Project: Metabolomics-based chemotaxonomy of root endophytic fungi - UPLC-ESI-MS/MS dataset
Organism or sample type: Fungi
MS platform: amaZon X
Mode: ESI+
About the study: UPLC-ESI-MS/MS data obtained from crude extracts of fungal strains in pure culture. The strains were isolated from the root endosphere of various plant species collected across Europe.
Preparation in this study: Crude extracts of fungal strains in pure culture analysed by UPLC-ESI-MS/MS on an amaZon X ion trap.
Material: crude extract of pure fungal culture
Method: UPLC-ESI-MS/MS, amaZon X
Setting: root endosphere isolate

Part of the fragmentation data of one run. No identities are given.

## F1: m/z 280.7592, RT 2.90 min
159.073	15
161.020	22
163.078	18
176.044	16
177.034	30
178.049	20
179.053	29
187.057	55
202.059	44
205.005	54
208.028	100
220.049	16
248.990	15
263.212	14

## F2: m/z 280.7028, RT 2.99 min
149.082	55
161.046	46
176.116	20
176.953	22
178.012	30
179.120	33
180.000	89
187.059	82
202.046	51
203.030	23
205.093	64
208.046	100
247.995	38
263.100	23

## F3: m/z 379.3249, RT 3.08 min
143.101	68
157.076	62
159.023	99
171.100	79
195.106	45
196.985	63
252.107	56
253.082	89
266.149	40
293.144	95
295.198	49
309.216	100
357.944	55
361.150	46

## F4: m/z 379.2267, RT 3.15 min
171.082	32
183.109	40
195.093	40
213.177	32
216.087	32
249.991	31
252.073	69
253.177	36
293.081	46
295.185	60
334.105	100
335.112	42
360.115	73
363.238	31

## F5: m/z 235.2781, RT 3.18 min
147.102	66
157.075	46
159.116	100
161.065	37
175.049	88
176.135	24
179.095	30
185.131	40
189.067	85
191.006	47
193.086	43
203.029	96
205.060	29
217.112	50

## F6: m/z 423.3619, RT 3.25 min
241.109	49
287.080	50
301.084	33
309.116	32
338.979	40
362.127	31
377.966	31
379.084	58
387.095	36
394.897	32
404.782	50
405.167	100
406.267	56
407.225	65

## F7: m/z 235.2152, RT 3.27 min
116.986	24
138.951	21
147.103	25
151.054	23
157.121	27
159.102	100
165.168	17
175.083	51
176.143	63
185.052	69
189.066	78
191.075	99
193.105	20
203.059	57

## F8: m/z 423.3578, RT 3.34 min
198.834	25
239.210	24
351.012	25
358.308	27
362.072	24
364.797	23
379.093	100
386.061	25
390.072	39
404.179	53
405.060	63
406.219	63
407.165	34
417.930	50

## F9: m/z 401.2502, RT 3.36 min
133.078	100
145.087	44
177.088	58
189.014	45
195.094	43
207.092	58
251.025	28
295.178	49
313.164	52
339.133	23
342.001	23
357.101	51
381.097	33
383.136	33

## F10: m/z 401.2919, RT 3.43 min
133.082	100
145.069	80
177.106	42
189.063	46
195.066	39
207.051	30
215.089	19
220.978	14
239.079	22
251.056	46
295.057	44
313.109	69
357.144	56
383.133	21

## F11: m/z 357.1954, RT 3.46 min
133.052	100
145.033	81
163.102	20
189.048	32
195.060	28
202.085	11
206.972	10
251.036	36
269.080	26
273.176	19
295.093	23
313.159	24
339.165	29
341.093	10

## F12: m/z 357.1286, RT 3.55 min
133.030	100
145.054	99
171.037	12
177.027	20
189.073	19
195.101	33
207.094	50
251.080	54
253.022	14
269.073	42
295.070	19
313.112	20
327.187	13
339.132	18

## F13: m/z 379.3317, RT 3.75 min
176.072	56
195.030	64
197.027	33
198.951	42
247.053	51
253.127	88
304.147	39
309.145	46
319.054	100
322.272	34
336.006	38
357.775	44
360.004	62
361.069	47

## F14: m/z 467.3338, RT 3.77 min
354.126	15
367.874	16
379.136	24
405.120	17
405.973	14
421.143	13
421.975	14
423.171	100
441.086	13
447.124	53
447.975	30
448.186	29
449.117	39
449.953	17

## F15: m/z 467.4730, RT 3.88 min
171.084	10
335.188	10
361.234	17
379.212	28
405.238	13
423.166	100
424.211	24
442.237	8
444.803	9
447.116	9
448.252	25
449.142	40
449.987	14
451.459	8

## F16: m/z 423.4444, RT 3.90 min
211.174	22
240.209	29
254.053	21
310.108	22
317.113	33
350.085	24
361.178	38
379.133	100
381.196	34
386.897	23
403.248	29
404.026	32
404.291	33
405.030	62

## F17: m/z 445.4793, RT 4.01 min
133.089	100
145.090	44
177.036	66
189.031	43
195.074	21
207.090	25
215.110	27
239.075	38
251.079	48
295.162	28
339.150	32
357.190	52
401.212	52
427.188	22

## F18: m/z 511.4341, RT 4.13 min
212.928	19
249.178	20
301.062	30
347.149	20
350.053	43
376.959	37
379.127	29
405.147	31
423.130	43
449.232	38
467.211	100
468.085	28
483.336	22
493.241	28

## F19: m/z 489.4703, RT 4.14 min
145.123	30
177.065	83
189.064	84
215.037	77
221.066	34
239.089	77
251.117	56
283.102	29
295.029	38
383.134	59
401.182	98
445.184	100
447.175	27
471.191	57

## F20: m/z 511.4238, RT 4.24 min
251.866	23
261.115	11
276.991	10
305.147	10
349.140	26
361.147	18
364.711	10
378.929	23
423.215	30
449.175	13
467.199	100
468.228	19
493.127	16
495.105	18

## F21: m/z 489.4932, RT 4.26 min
145.107	75
177.064	99
188.913	41
215.045	57
221.065	48
233.066	25
239.064	91
251.104	49
283.082	37
295.060	65
339.155	50
383.103	52
401.185	100
445.221	99

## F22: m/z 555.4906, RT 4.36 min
333.928	21
379.125	13
423.230	19
449.141	28
456.928	16
467.250	48
491.178	12
493.137	40
494.400	12
500.546	30
511.173	100
512.127	70
513.303	13
530.178	15

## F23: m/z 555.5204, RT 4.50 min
230.834	27
259.059	24
349.178	20
423.049	22
424.279	26
438.875	23
491.202	38
492.240	27
494.115	22
511.251	100
512.087	85
537.080	40
537.375	27
538.042	38

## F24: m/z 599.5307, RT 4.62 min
356.022	27
405.017	30
423.291	46
436.366	20
493.273	71
497.712	26
511.145	42
537.005	23
542.834	26
555.211	100
559.366	25
566.115	23
577.214	23
581.286	34

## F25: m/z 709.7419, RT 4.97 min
239.155	50
325.070	44
326.980	39
427.195	45
428.053	39
471.189	43
515.268	71
621.261	100
647.170	45
648.856	41
665.439	91
673.118	64
689.977	51
696.929	56

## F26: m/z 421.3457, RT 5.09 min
133.073	100
177.070	77
183.114	27
192.127	31
214.016	58
236.030	42
239.055	63
283.084	38
295.141	38
327.150	57
371.178	37
377.133	50
399.192	29
411.153	36

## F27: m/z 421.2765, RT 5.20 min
133.040	15
177.065	29
214.056	16
236.103	23
257.996	21
295.191	16
365.251	28
377.171	16
383.168	52
384.199	18
385.135	18
401.214	100
402.177	57
410.672	49

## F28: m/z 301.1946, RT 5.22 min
198.993	40
213.137	17
217.064	75
218.108	32
240.923	25
243.053	19
255.163	19
257.087	20
259.025	100
259.866	20
270.053	22
281.096	33
283.051	47
283.270	17

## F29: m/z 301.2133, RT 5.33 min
130.037	20
217.078	18
239.065	100
239.250	11
240.131	34
241.033	33
253.114	11
257.188	24
258.117	16
259.058	73
271.083	26
272.276	17
281.085	42
283.108	23

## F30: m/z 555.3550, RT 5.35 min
416.053	48
468.120	47
492.016	56
493.087	82
495.141	55
511.155	69
528.148	48
531.470	88
536.021	78
536.215	100
536.955	52
537.292	56
537.937	45
539.170	50

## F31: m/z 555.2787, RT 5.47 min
278.073	34
311.983	32
321.069	29
423.147	32
471.141	41
491.117	34
493.066	63
509.127	32
511.221	77
517.997	51
519.065	31
536.107	100
537.102	45
538.097	65

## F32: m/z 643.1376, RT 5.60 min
357.144	5
433.233	5
486.087	9
488.138	7
489.038	11
556.234	7
579.136	5
599.237	13
606.040	8
623.146	100
624.134	57
624.500	6
625.246	20
626.195	16

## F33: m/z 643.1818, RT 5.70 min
327.128	21
354.158	17
367.196	15
561.201	13
581.253	31
583.050	14
599.284	43
600.302	22
623.122	100
623.339	15
624.095	62
624.273	15
625.152	88
626.060	21

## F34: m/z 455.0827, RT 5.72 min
273.069	16
313.087	22
355.074	85
356.113	19
357.183	14
371.014	13
373.113	21
395.148	26
409.119	18
435.160	31
436.150	19
437.170	100
438.085	38
439.124	15

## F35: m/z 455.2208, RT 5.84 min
313.117	12
339.154	18
355.086	42
356.049	16
357.191	11
371.032	11
395.204	14
397.113	14
417.202	13
435.144	50
436.109	12
437.169	100
438.170	21
439.105	20

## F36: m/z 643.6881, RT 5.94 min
257.114	6
311.112	44
339.084	13
355.118	20
357.135	100
366.100	6
493.195	11
556.157	7
597.992	10
599.273	11
600.229	10
624.178	13
625.024	10
626.163	20

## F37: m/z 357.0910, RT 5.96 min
269.134	2
281.061	3
285.083	3
293.045	3
295.101	4
303.079	10
309.106	4
311.082	2
321.090	11
322.076	2
337.134	15
339.118	100
340.103	14

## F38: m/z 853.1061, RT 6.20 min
398.297	21
405.137	11
419.131	6
420.229	7
421.154	24
423.185	100
437.158	7
439.148	7
453.137	80
454.110	8
455.245	7
706.392	78
707.432	42
708.430	9

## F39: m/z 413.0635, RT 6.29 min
227.092	29
297.127	17
329.083	20
333.084	19
353.081	22
355.119	27
367.172	18
369.105	53
375.109	21
377.148	21
393.136	90
394.129	30
395.133	100
396.153	19

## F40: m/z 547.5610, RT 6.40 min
232.919	6
234.935	3
283.130	5
292.950	8
294.975	6
333.028	4
359.998	28
361.003	4
361.993	9
420.010	100
421.028	18
422.013	32
460.030	11
462.033	5

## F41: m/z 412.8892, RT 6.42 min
297.047	12
333.122	18
339.097	12
349.121	17
351.089	20
353.068	17
365.163	16
367.150	19
369.175	48
375.169	23
377.142	15
393.172	100
394.193	26
395.181	83

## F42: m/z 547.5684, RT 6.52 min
232.918	10
272.961	4
285.125	46
286.155	7
292.921	7
294.890	4
359.984	22
361.059	5
361.981	8
420.023	100
421.004	12
422.011	43
460.023	9
462.054	3

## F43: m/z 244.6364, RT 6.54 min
197.078	9
198.128	3
199.063	7
201.105	16
209.102	5
215.088	100
216.085	12
225.096	39
226.068	8
227.098	9

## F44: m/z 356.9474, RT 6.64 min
201.073	37
209.133	19
227.106	54
245.104	100
246.083	9
258.112	10
293.133	9
297.170	20
311.140	17
315.107	16
319.133	12
337.121	50
338.066	18
339.164	28

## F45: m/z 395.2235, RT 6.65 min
255.159	19
285.143	21
293.061	55
301.073	17
311.157	34
319.142	34
335.074	37
337.136	35
349.190	28
350.189	17
375.109	23
377.173	89
378.097	100
379.166	18

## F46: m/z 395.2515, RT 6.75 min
241.125	24
243.104	20
291.095	18
293.103	18
319.084	17
331.181	28
333.180	27
335.116	36
337.088	39
349.179	24
359.149	30
375.156	21
377.156	100
378.133	35

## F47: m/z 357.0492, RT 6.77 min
227.123	4
243.110	30
245.121	5
258.054	16
259.079	6
295.188	9
297.147	4
309.094	6
311.201	4
319.094	20
320.023	5
337.121	100
338.072	19
339.122	17

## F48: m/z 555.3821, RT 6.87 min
222.082	53
405.052	45
425.900	28
455.059	28
473.177	32
494.357	35
511.202	68
512.161	47
520.168	38
536.185	83
537.186	100
538.044	58
539.124	36
546.363	30

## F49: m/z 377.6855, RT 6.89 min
241.129	14
289.163	17
291.053	15
301.128	26
317.161	43
319.115	42
331.134	64
332.201	13
333.241	22
341.084	25
349.185	19
358.105	24
359.141	100
360.158	24

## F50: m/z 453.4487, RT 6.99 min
267.078	13
285.083	100
286.112	22
302.093	5
355.105	8
356.139	7
377.127	46
378.113	12
395.156	26
396.096	8
417.188	13
435.158	56
436.155	11
437.137	6

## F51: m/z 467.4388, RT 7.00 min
285.102	100
317.049	17
321.138	18
329.108	20
389.114	17
405.105	21
407.145	18
409.178	18
422.070	30
423.179	48
448.107	18
449.150	81
450.183	29
451.156	90

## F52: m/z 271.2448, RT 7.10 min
183.031	10
186.075	10
210.051	18
211.066	100
212.090	12
225.147	9
227.090	9
228.062	10
229.007	18
241.077	10
243.086	45
251.101	43
253.018	42
262.053	8

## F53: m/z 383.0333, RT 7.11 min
223.119	45
227.104	16
261.131	14
271.120	14
283.116	76
305.171	28
307.160	22
323.127	30
325.150	51
337.149	15
347.136	19
363.181	28
365.166	100
366.134	15

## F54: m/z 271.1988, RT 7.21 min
183.023	18
185.123	14
199.016	29
201.039	21
211.056	20
214.871	16
224.998	43
226.085	35
229.100	30
241.053	36
243.026	100
251.143	18
252.217	15
253.074	79

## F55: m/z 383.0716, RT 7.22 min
223.152	78
227.137	15
241.083	16
255.167	10
261.125	18
281.190	9
283.115	84
305.159	40
307.160	22
323.202	17
325.155	91
347.184	17
363.178	20
365.155	100

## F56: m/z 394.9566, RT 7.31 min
287.169	15
315.142	7
329.206	9
331.166	10
333.180	9
347.165	26
348.179	8
349.206	7
357.131	28
358.135	7
359.189	10
375.155	100
376.150	24
377.147	29

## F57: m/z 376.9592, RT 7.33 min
277.109	12
315.151	41
317.175	19
329.149	36
330.114	13
331.140	79
332.169	14
333.153	25
339.141	13
341.225	13
347.173	44
357.167	100
358.174	14
359.146	93

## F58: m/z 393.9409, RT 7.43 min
243.109	73
291.104	22
317.157	20
331.178	22
333.154	27
335.145	32
347.182	40
348.235	17
349.167	52
357.140	29
359.179	33
375.190	99
376.140	24
377.136	100

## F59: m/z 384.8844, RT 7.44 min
201.094	7
231.110	8
243.135	7
255.221	6
291.177	6
319.240	6
337.256	10
339.219	15
349.225	23
350.226	9
365.191	20
366.208	9
367.227	100
368.210	23

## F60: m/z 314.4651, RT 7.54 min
121.108	4
123.085	3
133.147	3
135.124	2
142.053	2
233.169	5
234.162	5
243.179	2
250.270	79
251.269	22
268.231	100
269.206	22
296.195	89
297.205	24

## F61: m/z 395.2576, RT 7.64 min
221.110	16
243.087	42
289.112	20
291.054	26
305.176	17
307.180	29
317.143	18
331.169	43
333.200	18
335.133	34
349.166	49
359.138	47
377.162	100
378.222	23

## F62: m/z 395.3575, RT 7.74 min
243.092	100
263.097	36
275.144	28
289.145	39
291.109	72
293.187	49
305.214	34
307.105	50
317.158	40
331.148	46
335.172	59
349.138	66
359.168	70
377.132	67

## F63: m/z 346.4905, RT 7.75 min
282.257	4
310.259	12
328.237	100
329.282	16

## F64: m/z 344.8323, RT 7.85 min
241.225	12
280.262	36
281.225	9
282.310	8
291.113	6
298.251	45
299.270	12
308.237	4
309.215	8
310.321	3
326.233	100
327.230	22
328.220	8

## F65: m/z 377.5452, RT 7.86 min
225.136	33
255.087	15
275.119	25
291.101	18
317.161	43
319.102	19
331.149	100
332.175	32
333.232	24
335.168	33
341.149	35
349.144	36
359.150	97
360.141	30

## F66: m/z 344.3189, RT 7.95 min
240.208	100
241.210	12
280.223	8
281.205	2
298.244	11
325.110	2
326.231	25
327.209	4

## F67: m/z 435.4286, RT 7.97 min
373.169	4
375.144	11
389.193	8
391.177	100
392.175	19
393.176	3
415.177	2
416.720	2
417.091	10
418.125	2
419.129	8

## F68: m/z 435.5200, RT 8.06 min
284.035	2
311.023	3
353.063	3
373.145	4
375.203	46
389.159	8
390.169	6
391.208	100
392.218	20
393.105	5
416.125	11
417.159	42
418.194	7
419.191	17

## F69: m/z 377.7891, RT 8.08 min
215.111	24
239.117	11
289.160	12
291.138	18
313.164	10
317.127	23
331.170	72
332.149	13
333.188	29
335.137	19
341.105	12
349.163	22
359.177	100
360.194	11

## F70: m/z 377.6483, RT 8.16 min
291.161	8
303.172	12
315.179	9
317.163	17
319.156	18
331.172	81
332.201	23
333.176	17
335.121	8
341.166	21
349.178	13
359.152	100
360.168	28
361.126	14

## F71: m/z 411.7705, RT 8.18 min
227.122	25
271.097	15
295.154	7
319.156	7
333.115	7
347.106	11
351.137	12
365.177	20
375.175	31
376.189	8
377.148	13
393.149	100
394.170	33
395.168	25

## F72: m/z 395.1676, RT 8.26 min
225.123	17
241.181	9
243.089	100
244.111	17
291.182	8
317.158	9
331.190	12
333.103	10
335.155	10
349.176	26
359.180	12
375.161	17
377.137	36
378.182	8

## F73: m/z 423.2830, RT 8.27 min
148.013	5
166.049	29
167.045	4
295.093	3
339.136	4
369.066	2
403.204	5
404.293	100
405.321	27
406.207	5

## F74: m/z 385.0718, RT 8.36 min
135.115	14
199.129	12
213.138	16
215.129	21
231.121	16
319.194	15
321.252	22
337.228	18
339.192	24
349.199	38
350.226	14
365.213	36
367.211	100
368.202	22

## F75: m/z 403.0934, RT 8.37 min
189.179	6
215.058	5
271.152	4
289.068	4
321.258	5
337.204	7
339.214	8
349.205	19
350.232	8
367.221	75
368.209	16
383.177	4
385.226	100
386.226	17

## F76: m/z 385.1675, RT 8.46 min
213.138	10
231.185	29
243.144	6
245.159	7
251.203	7
309.166	6
319.235	15
337.233	22
339.165	7
347.195	10
349.239	11
365.202	100
366.214	33
367.222	30

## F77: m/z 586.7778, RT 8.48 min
294.122	4
312.123	21
313.143	5
330.126	83
331.111	19
524.416	2
568.350	100
569.351	32
570.300	5

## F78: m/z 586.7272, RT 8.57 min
229.052	3
232.056	3
294.062	5
297.177	3
312.133	22
313.130	6
330.134	87
331.109	21
332.067	4
362.907	2
567.321	3
568.329	100
569.343	40
570.304	7

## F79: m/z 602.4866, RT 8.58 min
328.154	20
329.026	5
330.104	4
345.210	3
346.133	91
347.102	30
348.134	16
403.697	5
416.147	3
540.385	7
583.199	10
584.336	100
585.335	38
586.328	16

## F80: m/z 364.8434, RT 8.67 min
121.097	33
157.119	17
241.111	18
243.130	29
249.101	18
251.131	19
261.123	23
277.120	41
279.167	60
319.220	22
335.214	21
337.200	19
345.189	36
347.183	100

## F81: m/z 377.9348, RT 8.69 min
279.196	16
283.156	7
299.154	12
315.189	8
317.175	15
319.128	19
331.169	67
332.188	19
333.204	10
341.122	27
342.151	7
359.141	100
360.138	28
361.122	8

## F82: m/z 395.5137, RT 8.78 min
199.138	42
225.107	94
226.088	16
238.107	16
239.116	15
243.115	100
255.116	18
291.113	15
317.145	18
319.141	17
331.191	28
335.118	13
359.144	28
377.134	52

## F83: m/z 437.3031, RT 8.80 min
271.174	41
283.154	35
284.193	25
303.168	89
349.130	19
377.213	34
392.188	58
393.142	45
401.220	36
417.280	30
418.223	35
419.225	58
420.286	70
421.195	100

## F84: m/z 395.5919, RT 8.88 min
199.052	9
225.097	44
243.111	62
244.121	9
255.145	10
319.153	10
331.161	64
332.177	21
333.227	8
349.163	8
359.148	37
360.234	12
377.156	100
378.152	15

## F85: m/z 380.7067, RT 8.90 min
229.144	18
243.165	14
264.185	13
293.115	12
317.214	25
319.189	18
321.143	13
333.202	58
335.243	26
343.220	25
345.185	14
361.177	86
362.152	18
363.172	100

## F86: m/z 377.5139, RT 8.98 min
239.057	7
279.183	18
299.121	7
301.117	7
313.183	14
317.170	19
319.129	11
331.184	84
332.191	27
333.197	8
341.135	22
342.123	9
359.149	100
360.130	26

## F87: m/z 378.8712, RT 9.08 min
201.127	6
275.107	21
276.108	8
287.123	6
293.117	30
305.153	10
319.185	10
331.139	6
333.179	25
334.278	7
343.146	11
359.147	7
361.168	100
362.198	25

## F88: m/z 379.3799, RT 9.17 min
275.132	22
276.110	7
293.103	39
294.096	8
305.141	8
319.201	15
320.210	5
333.200	19
334.195	5
337.155	27
338.149	10
343.176	12
361.172	100
362.159	24

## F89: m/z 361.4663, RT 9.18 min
201.127	8
239.114	7
247.145	6
275.092	100
276.074	16
277.153	6
289.047	5
301.170	8
315.180	12
317.134	6
319.136	6
333.165	20
343.152	33
344.141	8

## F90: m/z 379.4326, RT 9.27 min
239.178	6
275.147	26
276.140	7
287.147	10
293.131	34
294.214	7
305.156	8
319.144	12
333.221	21
337.210	14
343.157	13
359.172	6
361.178	100
362.148	17

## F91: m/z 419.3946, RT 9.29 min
184.062	7
197.008	4
267.073	18
268.092	13
269.151	6
357.218	2
361.198	3
373.169	9
374.175	8
375.186	100
376.196	25
377.170	3
401.173	7
403.251	4
